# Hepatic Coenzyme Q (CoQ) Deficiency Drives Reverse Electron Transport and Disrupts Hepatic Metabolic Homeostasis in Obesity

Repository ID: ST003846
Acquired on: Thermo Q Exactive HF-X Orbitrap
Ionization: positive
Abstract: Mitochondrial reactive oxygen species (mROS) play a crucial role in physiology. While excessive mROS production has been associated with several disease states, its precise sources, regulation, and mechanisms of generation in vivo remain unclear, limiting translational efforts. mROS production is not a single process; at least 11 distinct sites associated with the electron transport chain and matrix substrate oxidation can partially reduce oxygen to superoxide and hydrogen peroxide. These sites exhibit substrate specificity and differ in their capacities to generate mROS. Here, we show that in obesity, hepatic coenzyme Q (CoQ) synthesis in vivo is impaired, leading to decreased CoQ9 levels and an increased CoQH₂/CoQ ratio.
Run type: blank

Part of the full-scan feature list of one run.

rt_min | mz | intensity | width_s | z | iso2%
4.10 | 83.086 | 1.5e4 | 73 | - | -
4.10 | 164.968 | 1.4e4 | 32 | - | -
4.13 | 434.813 | 2.8e4 | 20 | - | -
4.13 | 274.892 | 2.5e4 | 8 | - | -
4.13 | 338.946 | 2.0e4 | 29 | - | -
4.13 | 233.202 | 1.8e4 | 45 | - | -
4.13 | 480.848 | 1.6e4 | 17 | - | -
4.13 | 484.925 | 1.4e4 | 35 | - | -
4.13 | 260.906 | 1.3e4 | 17 | - | -
4.13 | 125.026 | 1.2e4 | 8 | - | -
4.13 | 184.046 | 1.2e4 | 28 | - | -
4.13 | 236.910 | 1.2e4 | 15 | - | -
4.13 | 145.046 | 9.1e3 | 8 | - | -
4.15 | 187.058 | 2.5e4 | 11 | - | -
4.15 | 450.950 | 2.3e4 | 75 | - | -
4.15 | 172.989 | 1.8e4 | 94 | - | -
4.15 | 173.992 | 1.7e4 | 58 | - | -
4.15 | 78.956 | 1.4e4 | 11 | - | -
4.15 | 196.885 | 1.1e4 | 17 | - | -
4.17 | 145.015 | 2.1e4 | 9 | - | -
4.17 | 219.186 | 1.8e4 | 110 | - | -
4.17 | 432.900 | 1.7e4 | 32 | - | -
4.17 | 132.102 | 1.6e4 | 36 | - | -
4.17 | 140.033 | 1.5e4 | 12 | - | -
4.17 | 333.812 | 1.3e4 | 14 | - | -
4.19 | 167.155 | 1.4e4 | 44 | - | -
4.19 | 170.097 | 1.1e4 | 32 | - | -
4.19 | 229.236 | 1.1e4 | 37 | - | -
4.19 | 522.833 | 1.0e4 | 37 | - | -
4.21 | 295.098 | 1.9e4 | 31 | - | -
4.21 | 336.129 | 1.9e4 | 20 | - | -
4.21 | 134.097 | 1.8e4 | 165 | - | -
4.21 | 399.348 | 1.6e4 | 78 | - | -
4.21 | 118.123 | 1.0e4 | 15 | - | -
4.21 | 299.183 | 9.9e3 | 5 | - | -
4.23 | 308.886 | 4.0e4 | 69 | - | -
4.23 | 351.100 | 2.9e4 | 25 | - | -
4.23 | 314.147 | 2.8e4 | 37 | - | -
4.23 | 352.876 | 2.0e4 | 20 | - | -
4.23 | 281.090 | 1.9e4 | 46 | - | -
4.23 | 140.107 | 1.6e4 | 52 | - | -
4.23 | 207.150 | 1.4e4 | 40 | - | -
4.23 | 328.989 | 1.2e4 | 12 | - | -
4.26 | 128.071 | 3.9e4 | 4 | - | -
4.26 | 229.051 | 3.3e4 | 7 | - | -
4.26 | 278.938 | 3.2e4 | 115 | - | -
4.26 | 440.830 | 2.8e4 | 22 | - | -
4.26 | 261.110 | 2.8e4 | 35 | - | -
4.26 | 231.066 | 2.7e4 | 7 | - | -
4.26 | 257.100 | 2.7e4 | 6 | - | -
4.26 | 164.991 | 2.4e4 | 16 | - | -
4.26 | 289.072 | 2.2e4 | 8 | - | -
4.26 | 166.087 | 2.1e4 | 19 | - | -
4.26 | 136.062 | 2.1e4 | 14 | - | -
4.26 | 337.143 | 1.9e4 | 29 | - | -
4.26 | 180.102 | 1.9e4 | 13 | - | -
4.26 | 316.213 | 1.8e4 | 65 | - | -
4.26 | 429.241 | 1.8e4 | 12 | - | -
4.26 | 80.050 | 1.7e4 | 123 | - | -
4.26 | 262.192 | 1.5e4 | 49 | - | -
4.26 | 255.157 | 1.5e4 | 25 | - | -
4.26 | 138.092 | 1.4e4 | 41 | - | -
4.26 | 94.066 | 1.4e4 | 25 | - | -
4.26 | 150.113 | 1.2e4 | 31 | - | -
4.26 | 148.112 | 1.2e4 | 20 | - | -
4.26 | 101.060 | 1.1e4 | 14 | - | -
4.26 | 546.795 | 1.1e4 | 12 | - | -
4.26 | 114.070 | 1.1e4 | 76 | - | -
4.26 | 145.097 | 9.4e3 | 12 | - | -
4.26 | 182.118 | 8.9e3 | 12 | - | -
4.28 | 179.118 | 3.9e4 | 28 | - | -
4.28 | 155.071 | 3.8e4 | 10 | - | -
4.28 | 250.892 | 3.2e4 | 35 | - | -
4.28 | 386.125 | 3.1e4 | 8 | - | -
4.28 | 141.066 | 3.1e4 | 7 | - | -
4.28 | 381.298 | 3.0e4 | 12 | - | -
4.28 | 172.097 | 2.8e4 | 21 | - | -
4.28 | 130.967 | 2.7e4 | 14 | - | -
4.28 | 239.002 | 2.2e4 | 7 | - | -
4.28 | 276.196 | 2.1e4 | 7 | - | -
4.28 | 446.847 | 2.1e4 | 23 | - | -
4.28 | 195.073 | 2.1e4 | 16 | - | -
4.28 | 165.103 | 2.1e4 | 9 | - | -
4.28 | 380.901 | 2.0e4 | 24 | - | -
4.28 | 243.134 | 2.0e4 | 8 | - | -
4.28 | 106.087 | 1.9e4 | 79 | - | -
4.28 | 197.130 | 1.8e4 | 66 | - | -
4.28 | 430.162 | 1.8e4 | 6 | - | -
4.28 | 130.087 | 1.8e4 | 35 | - | -
4.28 | 570.848 | 1.7e4 | 29 | - | -
4.28 | 359.372 | 1.7e4 | 109 | - | -
4.28 | 261.077 | 1.7e4 | 9 | - | -
4.28 | 360.148 | 1.7e4 | 7 | - | -
4.28 | 480.823 | 1.6e4 | 19 | - | -
4.28 | 281.049 | 1.6e4 | 6 | - | -
4.28 | 208.939 | 1.5e4 | 9 | - | -
4.28 | 236.129 | 1.4e4 | 28 | - | -
4.28 | 263.056 | 1.3e4 | 9 | - | -
4.28 | 356.914 | 1.3e4 | 31 | - | -
4.28 | 224.095 | 1.3e4 | 7 | - | -
4.28 | 127.076 | 1.3e4 | 13 | - | -
4.28 | 106.066 | 1.2e4 | 19 | - | -
4.28 | 298.111 | 1.2e4 | 12 | - | -
4.28 | 95.061 | 1.2e4 | 30 | - | -
4.28 | 196.155 | 1.1e4 | 11 | - | -
4.28 | 336.153 | 9.9e3 | 9 | - | -
4.28 | 182.166 | 9.7e3 | 12 | - | -
4.30 | 123.092 | 3.7e4 | 37 | - | -
4.30 | 143.118 | 3.5e4 | 19 | - | -
4.30 | 296.919 | 3.4e4 | 35 | - | -
4.30 | 705.584 | 3.4e4 | 40 | 1 | -
4.30 | 116.107 | 3.4e4 | 23 | - | -
4.30 | 136.074 | 3.2e4 | 23 | - | -
4.30 | 189.074 | 3.0e4 | 22 | - | -
4.30 | 196.181 | 2.9e4 | 32 | - | -
4.30 | 345.002 | 2.8e4 | 24 | - | -
4.30 | 163.123 | 2.8e4 | 24 | - | -
4.30 | 316.189 | 2.8e4 | 20 | - | -
4.30 | 388.343 | 2.6e4 | 12 | - | -
4.30 | 149.060 | 2.5e4 | 24 | - | -
4.30 | 700.628 | 2.4e4 | 33 | 1 | -
4.30 | 156.139 | 2.4e4 | 11 | - | -
4.30 | 206.118 | 2.4e4 | 40 | - | -
4.30 | 293.103 | 2.4e4 | 8 | - | -
4.30 | 241.156 | 2.2e4 | 27 | - | -
4.30 | 195.173 | 1.9e4 | 59 | - | -
4.30 | 251.056 | 1.9e4 | 6 | - | -
4.30 | 324.148 | 1.9e4 | 12 | - | -
4.30 | 290.885 | 1.8e4 | 35 | - | -
4.30 | 464.883 | 1.8e4 | 31 | - | -
4.30 | 227.176 | 1.7e4 | 52 | - | -
4.30 | 180.063 | 1.7e4 | 31 | - | -
4.30 | 315.087 | 1.6e4 | 15 | - | -
4.30 | 365.873 | 1.6e4 | 61 | - | -
4.30 | 101.108 | 1.5e4 | 32 | - | -
4.30 | 266.173 | 1.5e4 | 20 | - | -
4.30 | 225.110 | 1.4e4 | 14 | - | -
4.30 | 252.123 | 1.3e4 | 11 | - | -
4.30 | 210.074 | 1.3e4 | 14 | - | -
4.30 | 257.303 | 1.1e4 | 9 | - | -
4.30 | 344.153 | 1.0e4 | 24 | - | -
4.30 | 193.144 | 1.0e4 | 7 | - | -
4.30 | 409.272 | 1.0e4 | 14 | - | -
4.33 | 197.165 | 3.7e4 | 43 | - | -
4.33 | 380.875 | 3.3e4 | 32 | - | -
4.33 | 486.865 | 2.6e4 | 28 | - | -
4.33 | 157.084 | 2.5e4 | 39 | - | -
4.33 | 252.929 | 2.4e4 | 39 | - | -
4.33 | 275.945 | 2.0e4 | 82 | - | -
4.33 | 236.176 | 2.0e4 | 11 | - | -
4.33 | 157.134 | 1.8e4 | 27 | - | -
4.33 | 133.076 | 1.4e4 | 24 | - | -
4.33 | 330.987 | 1.4e4 | 28 | - | -
4.33 | 422.886 | 1.2e4 | 12 | - | -
4.33 | 258.180 | 1.2e4 | 28 | - | -
4.33 | 356.856 | 1.1e4 | 15 | - | -
4.33 | 277.202 | 1.0e4 | 19 | - | -
4.35 | 184.145 | 2.4e4 | 11 | - | -
4.35 | 229.034 | 2.4e4 | 40 | - | -
4.35 | 133.080 | 1.4e4 | 23 | - | -
4.35 | 195.174 | 1.1e4 | 9 | - | -
4.35 | 272.186 | 1.0e4 | 19 | - | -
4.35 | 116.098 | 7.4e3 | 12 | - | -
4.37 | 87.092 | 3.0e4 | 8 | - | -
4.37 | 292.877 | 2.7e4 | 29 | - | -
4.37 | 122.097 | 2.6e4 | 35 | - | -
4.37 | 299.183 | 1.2e4 | 20 | - | -
4.37 | 414.850 | 1.0e4 | 8 | - | -
4.39 | 226.905 | 2.0e4 | 28 | - | -
4.39 | 126.022 | 2.0e4 | 11 | - | -
4.39 | 80.949 | 1.7e4 | 40 | - | -
4.39 | 88.113 | 1.5e4 | 12 | - | -
4.39 | 390.259 | 1.5e4 | 20 | - | -
4.39 | 277.943 | 1.1e4 | 15 | - | -
4.41 | 332.869 | 1.3e4 | 24 | - | -
4.41 | 242.157 | 1.2e4 | 16 | - | -
4.41 | 201.074 | 9.1e3 | 11 | - | -
4.41 | 226.211 | 7.8e3 | 16 | - | -
4.44 | 398.841 | 1.0e4 | 17 | - | -
4.46 | 424.865 | 2.0e4 | 33 | - | -
4.46 | 170.097 | 1.2e4 | 17 | - | -
4.46 | 354.820 | 1.2e4 | 12 | - | -
4.46 | 114.114 | 1.1e4 | 107 | - | -
4.46 | 264.943 | 9.4e3 | 9 | - | -
4.48 | 184.920 | 1.5e4 | 37 | - | -
4.48 | 220.888 | 1.2e4 | 33 | - | -
4.48 | 294.228 | 1.2e4 | 12 | - | -
4.48 | 140.068 | 1.1e4 | 8 | - | -
4.48 | 244.191 | 1.0e4 | 11 | - | -
4.50 | 211.181 | 1.9e4 | 44 | - | -
4.50 | 81.045 | 1.3e4 | 48 | - | -
4.53 | 206.067 | 1.5e4 | 40 | - | -
4.53 | 241.881 | 1.2e4 | 15 | - | -
4.53 | 185.115 | 1.1e4 | 12 | - | -
4.53 | 253.924 | 1.0e4 | 17 | - | -
4.55 | 113.060 | 1.7e4 | 75 | - | -
4.55 | 152.127 | 1.3e4 | 39 | - | -
4.55 | 280.975 | 7.8e3 | 8 | - | -
4.57 | 302.206 | 2.4e4 | 55 | - | -
4.57 | 456.861 | 1.7e4 | 52 | - | -
